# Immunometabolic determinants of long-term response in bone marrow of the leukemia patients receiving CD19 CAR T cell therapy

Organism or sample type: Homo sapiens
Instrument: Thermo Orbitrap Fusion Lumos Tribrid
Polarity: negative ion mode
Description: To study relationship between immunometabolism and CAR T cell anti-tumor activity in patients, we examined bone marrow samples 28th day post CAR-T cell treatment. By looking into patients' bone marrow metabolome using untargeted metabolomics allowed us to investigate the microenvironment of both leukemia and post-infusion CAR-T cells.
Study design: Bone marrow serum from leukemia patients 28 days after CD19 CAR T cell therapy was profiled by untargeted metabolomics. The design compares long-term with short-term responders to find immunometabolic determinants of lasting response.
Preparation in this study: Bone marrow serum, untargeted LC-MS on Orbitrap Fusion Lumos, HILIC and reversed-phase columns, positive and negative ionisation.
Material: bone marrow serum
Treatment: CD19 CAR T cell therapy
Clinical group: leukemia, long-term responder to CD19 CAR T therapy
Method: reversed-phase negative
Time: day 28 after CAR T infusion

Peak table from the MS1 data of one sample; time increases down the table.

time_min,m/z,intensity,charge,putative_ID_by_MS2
6.74,653.2671,3.8e6,2,
6.85,173.0819,1.6e6,1,
6.88,759.3687,7.0e6,1,C35H51N8O11-
7.02,317.1144,2.8e6,1,
7.04,661.2542,1.4e7,2,
7.04,255.0874,4.7e6,1,C12H15O6-
7.04,672.2450,1.8e6,2,
7.05,369.1554,6.0e6,1,C18H25O8-
7.09,204.0665,2.6e6,1,
7.10,696.7728,1.3e8,2,
7.10,707.7626,1.3e7,2,
7.10,1394.5500,4.2e6,1,
7.10,723.2282,3.9e6,2,
7.10,235.9261,3.4e6,1,
7.10,718.7542,2.2e6,2,
7.10,171.0663,2.0e6,1,C8H11O4-
7.10,715.7466,1.9e6,2,
7.10,727.7364,1.5e6,2,
7.12,197.0819,2.1e6,1,
7.12,381.0762,1.4e6,1,
7.14,317.1145,2.4e6,1,
7.18,273.1244,1.4e6,1,
7.22,617.7379,4.9e7,2,
7.22,1236.4808,8.1e6,1,
7.22,628.7284,4.8e6,2,
7.22,648.7019,2.0e6,2,
7.22,644.1938,1.4e6,2,
7.25,252.0449,1.9e6,-,C10H10N3O3S-
7.26,174.9561,2.0e6,-,
7.29,187.0976,4.5e6,1,C9H15O4-
7.29,230.9969,3.1e6,1,C8H7O6S-
7.36,187.0070,1.0e8,1,C7H7O4S-
7.36,397.0034,1.7e6,1,C14H14NaO8S2-
7.37,107.0502,1.7e6,1,
7.39,294.0555,2.5e7,1,C12H12N3O4S-
7.39,369.1555,1.3e7,1,C18H25O8-
7.39,541.2655,1.1e7,1,
7.42,331.1301,1.4e6,1,C17H19N2O5-
7.46,151.0401,6.3e6,1,
7.51,539.2499,7.9e6,1,C27H39O11-
7.55,385.1689,8.4e6,1,
7.60,331.1301,2.2e6,1,C17H19N2O5-
7.62,525.2704,3.5e6,1,C27H41O10-
7.70,201.1132,2.3e6,1,C10H17O4-
7.74,222.0484,4.8e6,1,C10H6F2N3O-
7.79,407.2077,2.9e6,1,Hydrocortisone; C21H30O5 [M+HCOO]-
7.80,600.2854,1.6e6,1,
7.83,527.2135,1.6e6,1,C25H35O12-
7.84,583.2563,4.0e6,1,
7.84,398.0627,3.9e6,1,C16H14F2N3O5S-
7.91,253.1346,1.6e6,1,
7.95,369.1554,1.4e6,1,C18H25O8-
7.96,415.1977,2.9e6,1,C20H31O9-
7.98,228.9906,1.3e6,-,
7.98,259.0010,1.3e6,1,
7.99,525.2705,2.4e6,1,C27H41O10-
8.01,253.1346,1.4e6,1,
8.02,387.1846,2.3e6,1,C19H31O6S-
8.10,606.3290,2.7e6,1,C32H48NO10-
8.15,565.3018,1.9e6,1,C30H45O10-
8.18,613.3598,8.0e6,1,C32H53O11-
8.19,242.1762,6.9e6,1,C13H24NO3-
8.22,383.1532,3.2e7,1,
8.23,353.1605,8.7e7,1,C18H25O7-
8.23,421.1483,4.4e6,1,C19H26NaO9-
8.23,177.1285,2.2e6,-,
8.23,498.0832,1.3e6,-,
8.24,624.3396,4.2e6,1,C32H50NO11-
8.24,567.3175,2.8e6,1,
8.25,313.1195,3.2e6,1,C17H17N2O4-
8.25,583.3125,2.3e6,1,
8.26,279.0071,1.9e6,1,
8.26,245.0489,1.5e6,1,C10H13O5S-
8.29,511.2912,2.6e6,1,C27H43O9-
8.30,464.3018,5.6e6,1,
8.32,448.3072,4.3e6,1,
8.34,224.0618,1.9e6,2,
8.35,246.9811,4.1e6,1,
8.36,239.0925,4.7e6,-,C12H15O5-
8.38,627.3756,4.1e6,1,C33H55O11-
8.38,229.1445,1.7e6,-,
8.41,313.1195,4.1e6,1,
8.42,264.9914,3.2e6,1,
8.42,506.3251,1.7e6,-,
8.45,465.2496,1.5e6,1,
8.47,273.0801,1.1e7,1,C12H17O5S-
8.47,296.9980,2.8e6,1,
8.51,566.3463,5.9e6,1,LPC 18:1; C26H52NO7P [M+HCOO]-
8.51,581.2407,5.4e6,1,
8.55,278.9878,1.5e6,-,
8.59,540.3309,5.9e6,-,
8.60,207.1026,1.1e7,1,
8.60,163.1129,5.7e6,1,
8.60,470.1105,5.5e6,1,
8.64,541.3343,1.6e6,-,
8.65,556.3254,4.1e6,1,
8.65,240.9906,3.0e6,-,
8.65,193.0870,1.4e6,-,
8.66,561.1151,4.9e6,1,
8.66,291.0074,1.9e6,1,
8.67,567.3174,3.8e7,1,
8.67,631.2416,3.9e6,1,
8.67,589.2998,3.8e6,1,
8.67,339.0079,1.4e6,-,
8.68,243.1601,2.1e6,-,
8.68,385.2384,1.5e6,-,
8.68,505.2081,1.4e6,-,
8.70,369.1740,2.0e6,1,
8.70,480.3097,1.9e6,1,C23H47NO7P-
8.71,256.9854,4.7e6,-,
8.71,258.9812,1.4e6,-,
8.73,305.0035,1.3e6,-,
8.74,407.2806,6.2e6,1,
8.74,253.1445,2.1e6,-,
8.74,209.1546,1.6e6,-,
8.74,453.2861,1.3e6,-,
8.78,356.9987,1.7e6,-,
8.79,241.0870,9.1e6,1,
8.79,309.0746,2.5e6,-,
8.79,323.0136,2.0e6,-,
8.79,320.9980,1.4e6,-,
8.84,448.3071,7.7e7,1,
8.84,413.2007,8.3e6,1,
8.84,516.2944,4.6e6,1,
8.84,548.2319,2.2e6,1,
8.84,314.9888,2.1e6,-,
8.86,478.1985,1.6e6,-,C26H28N3O6-
8.87,274.9759,2.8e6,-,
8.92,379.0009,1.4e6,-,
8.95,369.1740,5.3e6,1,
8.95,355.0198,1.8e6,-,
8.96,293.1759,5.8e6,1,
8.96,236.1054,1.9e6,-,
8.97,207.1390,5.1e6,1,
8.97,257.1758,1.6e6,-,
8.99,247.0000,1.6e6,-,
9.02,267.1237,8.9e6,1,C14H19O5-
9.02,374.2448,4.8e6,-,
9.02,420.2509,2.0e6,-,
9.03,507.2236,5.6e6,1,C26H35O10-
9.04,308.9980,1.7e6,-,
9.05,222.0485,2.1e6,-,
9.05,466.1334,1.7e6,-,C23H18F2N5O4-
9.06,341.0040,2.0e6,-,
9.08,376.2258,2.7e6,1,C18H35NO5P-
9.09,452.1003,1.5e6,-,
9.09,238.0434,1.4e6,-,
9.14,239.1289,1.6e6,-,C13H19O4-
9.21,355.0005,1.3e6,-,
9.22,452.1003,3.3e6,-,C22H16F2N5O2S-
9.23,243.0233,2.2e7,1,
9.24,293.1760,2.3e6,-,C17H25O4-
9.26,194.0822,6.0e6,-,
9.35,222.0484,2.1e8,1,C10H6F2N3O-
9.35,472.0819,3.0e7,1,C22H17ClF2N5OS-
9.35,436.1053,1.6e7,1,C22H16F2N5OS-
9.35,482.1107,1.3e7,1,
9.35,213.0492,9.4e6,1,C12H9N2S-
9.35,202.0422,9.0e6,-,
9.35,585.0354,3.6e6,1,
9.35,584.0362,3.2e6,-,
9.35,223.0456,2.2e6,-,
9.39,391.2854,1.4e7,1,
9.39,437.2913,1.0e7,1,C25H41O6-
9.39,459.2734,3.4e6,1,
9.39,399.0622,2.9e6,1,C20H13F2N2O3S-
9.39,554.3466,2.4e6,-,
9.39,355.0723,1.9e6,1,C19H13F2N2OS-
9.42,311.1689,2.2e6,-,C17H27O3S-
9.50,447.2758,1.7e6,-,
9.51,378.2415,4.3e6,1,
9.51,285.2070,1.5e6,-,
9.52,498.2630,3.0e6,-,LPE 20:5; C25H42NO7P [M-H]-
9.59,474.2629,1.9e6,-,LPE 18:3; C23H42NO7P [M-H]-
9.69,450.2628,4.3e6,1,LPE 16:1; C21H42NO7P [M-H]-
9.72,586.3155,6.7e6,1,LPC 20:5; C28H48NO7P [M+HCOO]-
9.72,526.2939,1.4e6,-,
9.73,449.2549,3.4e6,-,C25H37O7-
9.76,239.0674,5.1e6,-,C10H11N2O5-
9.76,311.2231,3.7e6,1,
9.77,429.3014,5.5e6,1,C27H41O4-
9.77,476.2785,4.7e6,-,LPE 18:2; C23H44NO7P [M-H]-
9.77,475.3067,1.5e6,-,
9.79,524.2784,3.1e7,1,
9.79,512.2995,1.4e7,1,LPC 14:0; C22H46NO7P [M+HCOO]-
9.79,452.2788,4.2e6,1,
9.79,592.2664,1.3e6,-,
9.80,431.3170,1.8e6,-,
9.81,562.3152,5.8e6,1,LPC 18:3; C26H48NO7P [M+HCOO]-
9.85,500.2785,7.3e7,1,
9.85,568.2658,3.0e6,1,
9.85,600.2042,1.5e6,-,
9.86,233.1547,2.5e6,-,
9.86,556.3258,1.7e6,1,
9.88,476.2784,5.8e7,1,LPE 18:2; C23H44NO7P [M-H]-
9.88,544.2661,2.3e6,-,
9.90,221.1547,1.4e6,-,
9.91,453.3226,3.6e6,1,C26H45O6-
9.96,804.5762,6.8e6,1,
9.96,526.2941,5.8e6,1,LPE 22:5; C27H46NO7P [M-H]-
